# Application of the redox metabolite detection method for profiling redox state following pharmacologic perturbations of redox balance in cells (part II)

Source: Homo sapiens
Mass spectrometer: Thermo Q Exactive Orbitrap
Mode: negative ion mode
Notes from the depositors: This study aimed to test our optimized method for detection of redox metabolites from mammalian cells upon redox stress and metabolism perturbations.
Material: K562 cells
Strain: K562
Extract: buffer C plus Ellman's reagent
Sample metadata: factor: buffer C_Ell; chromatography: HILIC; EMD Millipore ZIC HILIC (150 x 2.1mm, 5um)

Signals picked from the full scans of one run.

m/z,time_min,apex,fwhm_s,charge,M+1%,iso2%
458.903,7.97,1.8e5,43,-,-,-
344.103,7.97,1.7e5,5,1,16,-
135.034,7.97,1.5e5,11,-,-,-
185.112,7.97,1.3e5,124,-,-,-
366.997,7.97,1.2e5,23,-,-,-
135.023,7.97,1.1e5,13,-,-,-
357.048,7.97,9.5e4,18,1,20,-
72.993,7.97,8.8e4,52,-,-,-
394.081,7.97,7.4e4,23,-,-,-
200.057,7.97,6.4e4,11,-,-,-
111.020,8.00,7.4e5,15,-,-,-
164.039,8.00,5.2e5,15,-,-,-
102.056,8.00,4.3e5,15,-,-,-
345.068,8.00,3.4e5,12,1,15,-
135.035,8.00,2.4e5,13,-,-,-
112.052,8.00,9.6e4,109,-,-,-
326.073,8.00,6.3e4,15,-,-,-
348.056,8.00,5.8e4,10,-,-,-
146.082,8.00,5.6e4,30,-,-,-
293.050,8.02,9.8e4,16,-,-,-
460.901,8.02,9.4e4,43,-,-,-
365.993,8.04,6.7e5,25,-,-,-
374.013,8.04,2.6e5,38,-,-,-
173.082,8.04,1.3e5,11,-,-,-
243.062,8.04,1.2e5,12,-,-,-
93.035,8.04,1.1e5,104,-,-,-
133.014,8.04,9.0e4,26,-,-,-
349.014,8.04,8.6e4,16,-,-,-
122.033,8.08,1.8e5,69,-,-,-
303.059,8.08,1.8e5,13,-,-,-
343.089,8.08,1.3e5,11,-,-,-
325.041,8.08,1.1e5,8,-,-,-
341.038,8.08,8.8e4,8,-,-,-
319.030,8.08,6.5e4,8,-,-,-
122.968,8.08,6.0e4,13,-,-,-
155.108,8.08,6.0e4,22,-,-,-
380.047,8.10,5.9e4,13,-,-,-
245.114,8.11,2.1e5,12,1,15,-
377.035,8.11,1.1e5,11,-,-,-
350.079,8.11,7.8e4,8,-,-,-
376.051,8.11,7.6e4,9,-,-,-
357.033,8.13,1.9e5,12,1,7,-
373.063,8.15,3.3e5,16,-,-,-
353.036,8.15,3.2e5,12,1,14,-
351.075,8.15,3.0e5,9,1,15,-
337.041,8.15,1.9e5,13,-,-,-
455.081,8.15,1.4e5,13,1,20,-
168.018,8.15,1.4e5,11,-,-,-
201.052,8.15,1.3e5,13,-,-,-
315.034,8.15,1.1e5,9,-,-,-
339.058,8.15,9.5e4,6,-,-,-
623.727,8.15,6.9e4,19,-,-,-
528.984,8.15,6.9e4,8,-,-,-
154.015,8.15,6.7e4,15,-,-,-
243.099,8.15,6.5e4,8,-,-,-
374.059,8.17,8.1e4,9,-,-,-
106.996,8.19,7.3e5,7,-,-,-
349.040,8.19,3.7e5,9,1,9,-
377.059,8.19,2.2e5,11,1,6,-
163.020,8.19,1.9e5,9,-,-,-
524.987,8.19,1.7e5,7,1,14,-
74.991,8.19,1.0e5,117,-,-,-
333.069,8.19,7.8e4,8,-,-,-
378.966,8.19,7.6e4,11,-,-,-
220.147,8.19,6.8e4,6,-,-,-
331.029,8.19,6.0e4,7,-,-,-
405.008,8.21,2.9e5,13,1,21,12
413.072,8.21,7.6e4,9,-,-,-
503.006,8.22,3.9e5,10,1,22,-
211.002,8.22,3.6e5,13,-,-,-
352.094,8.22,3.0e5,11,-,-,-
481.023,8.22,2.8e5,13,1,12,-
203.054,8.22,2.7e5,13,-,-,-
76.970,8.22,2.5e5,119,-,-,-
90.971,8.22,2.3e5,115,-,-,-
321.045,8.22,2.3e5,9,-,-,-
531.000,8.22,1.5e5,10,-,-,-
337.059,8.22,1.5e5,6,-,-,-
295.886,8.22,1.2e5,27,-,-,-
357.068,8.22,1.1e5,11,-,-,-
308.068,8.22,9.1e4,8,-,-,-
157.012,8.22,9.0e4,11,-,-,-
293.050,8.22,8.8e4,5,-,-,-
624.230,8.22,7.2e4,9,-,-,-
416.917,8.22,7.1e4,9,-,-,-
435.055,8.22,6.9e4,6,-,-,-
380.987,8.22,6.9e4,8,-,-,-
387.061,8.22,6.7e4,9,-,-,-
585.024,8.22,6.7e4,9,-,-,-
374.114,8.22,6.0e4,6,-,-,-
422.230,8.22,6.0e4,6,-,-,-
335.043,8.24,6.7e5,15,1,16,-
308.052,8.24,1.9e5,9,-,-,-
355.106,8.24,1.3e5,8,-,-,-
563.043,8.26,5.5e5,7,1,13,-
324.099,8.26,5.3e5,11,-,-,-
306.052,8.26,4.9e5,9,-,-,-
309.064,8.26,3.2e5,9,-,-,-
126.968,8.26,2.6e5,13,-,-,-
334.047,8.26,1.9e5,12,-,-,-
446.991,8.26,1.2e5,8,-,-,-
323.008,8.26,1.1e5,8,-,-,-
418.996,8.26,1.1e5,11,-,-,-
399.096,8.26,1.0e5,15,-,-,-
694.926,8.26,9.6e4,17,-,-,-
223.029,8.26,9.5e4,14,-,-,-
345.105,8.26,8.7e4,10,-,-,-
368.056,8.26,7.4e4,8,-,-,-
371.067,8.26,6.8e4,11,-,-,-
664.120,8.26,6.5e4,6,-,-,-
295.013,8.26,6.5e4,9,-,-,-
678.958,8.28,7.7e5,18,1,25,25
313.024,8.28,4.6e5,9,-,-,-
463.013,8.28,2.5e5,7,1,21,-
278.057,8.29,9.5e5,10,1,11,35
341.019,8.29,4.5e5,12,1,23,-
369.014,8.29,2.8e5,11,-,-,-
135.036,8.29,2.8e5,11,-,-,-
529.000,8.29,2.4e5,10,1,20,-
341.055,8.29,2.2e5,8,-,-,-
528.079,8.29,1.6e5,17,-,-,-
353.054,8.29,1.4e5,14,-,-,-
110.991,8.29,1.4e5,13,-,-,-
117.997,8.29,1.3e5,13,-,-,-
95.980,8.29,1.1e5,113,-,-,-
222.765,8.29,1.1e5,9,-,-,-
475.011,8.29,1.1e5,10,-,-,-
186.957,8.29,1.0e5,13,-,-,-
359.066,8.29,8.3e4,9,-,-,-
372.949,8.29,7.8e4,15,-,-,-
397.044,8.29,6.9e4,6,-,-,-
224.763,8.29,6.6e4,6,-,-,-
317.142,8.29,6.2e4,13,-,-,-
261.150,8.29,5.7e4,6,-,-,-
369.050,8.31,6.1e4,11,-,-,-
123.999,8.33,7.6e5,17,-,-,-
138.968,8.33,6.4e5,15,-,-,-
154.963,8.33,5.8e5,15,-,-,-
80.917,8.33,4.2e5,9,-,-,-
639.000,8.33,3.0e5,13,-,-,-
70.557,8.33,2.7e5,13,-,-,-
226.001,8.33,2.7e5,10,-,-,-
672.941,8.33,2.2e5,15,-,-,-
262.996,8.33,2.2e5,13,-,-,-
231.955,8.33,1.9e5,11,-,-,-
70.556,8.33,1.8e5,13,-,-,-
79.249,8.33,1.5e5,13,-,-,-
140.984,8.33,1.3e5,15,-,-,-
125.007,8.33,1.2e5,17,-,-,-
72.999,8.33,9.4e4,13,-,-,-
447.018,8.33,8.7e4,16,-,-,-
507.056,8.33,7.3e4,12,-,-,-
640.994,8.33,7.2e4,9,-,-,-
312.994,8.33,7.0e4,15,-,-,-
547.975,8.35,3.0e5,12,1,24,17
254.933,8.35,5.8e4,11,-,-,-
316.972,8.37,6.3e5,15,-,-,-
74.007,8.37,5.8e5,15,-,-,-
108.004,8.37,5.6e5,15,-,-,-
197.977,8.37,4.8e5,15,-,-,-
198.986,8.37,4.0e5,15,-,-,-
326.099,8.37,2.4e5,13,1,28,-
260.998,8.37,2.2e5,12,-,-,-
151.994,8.37,2.2e5,17,-,-,-
398.916,8.37,2.1e5,13,-,-,-
317.022,8.37,1.1e5,6,-,-,-
271.960,8.37,8.2e4,4,-,-,-
351.003,8.37,6.8e4,9,-,-,-
294.983,8.37,6.4e4,15,-,-,-
521.052,8.37,5.7e4,11,-,-,-
350.054,8.37,5.6e4,4,-,-,-
316.966,8.39,1.5e5,13,-,-,-
509.019,8.40,6.0e5,18,1,22,8
134.895,8.40,4.0e5,26,-,-,-
381.085,8.40,3.5e5,10,1,23,-
132.868,8.40,2.4e5,28,-,-,-
320.983,8.40,2.1e5,12,-,-,-
396.918,8.40,2.1e5,14,-,-,-
363.038,8.40,1.8e5,10,-,-,-
491.008,8.40,1.7e5,14,1,34,-
226.939,8.40,1.6e5,9,-,-,-
290.955,8.40,1.4e5,12,-,-,-
134.865,8.40,1.4e5,11,-,-,-
288.957,8.40,1.3e5,12,-,-,-
414.968,8.40,1.3e5,16,-,-,-
593.942,8.40,1.2e5,13,-,-,-
419.988,8.40,1.2e5,6,-,-,-
462.005,8.40,1.1e5,11,-,-,-
277.944,8.40,9.6e4,10,-,-,-
380.987,8.40,9.1e4,13,-,-,-
422.004,8.40,8.9e4,17,-,-,-
527.029,8.40,8.8e4,13,-,-,-
316.961,8.40,8.1e4,15,-,-,-
362.993,8.40,7.7e4,6,-,-,-
397.009,8.40,7.3e4,6,-,-,-
275.013,8.40,7.2e4,9,-,-,-
277.057,8.40,6.9e4,9,-,-,-
357.058,8.40,6.3e4,6,-,-,-
379.016,8.42,1.4e5,10,-,-,-
334.059,8.42,6.0e4,9,-,-,-
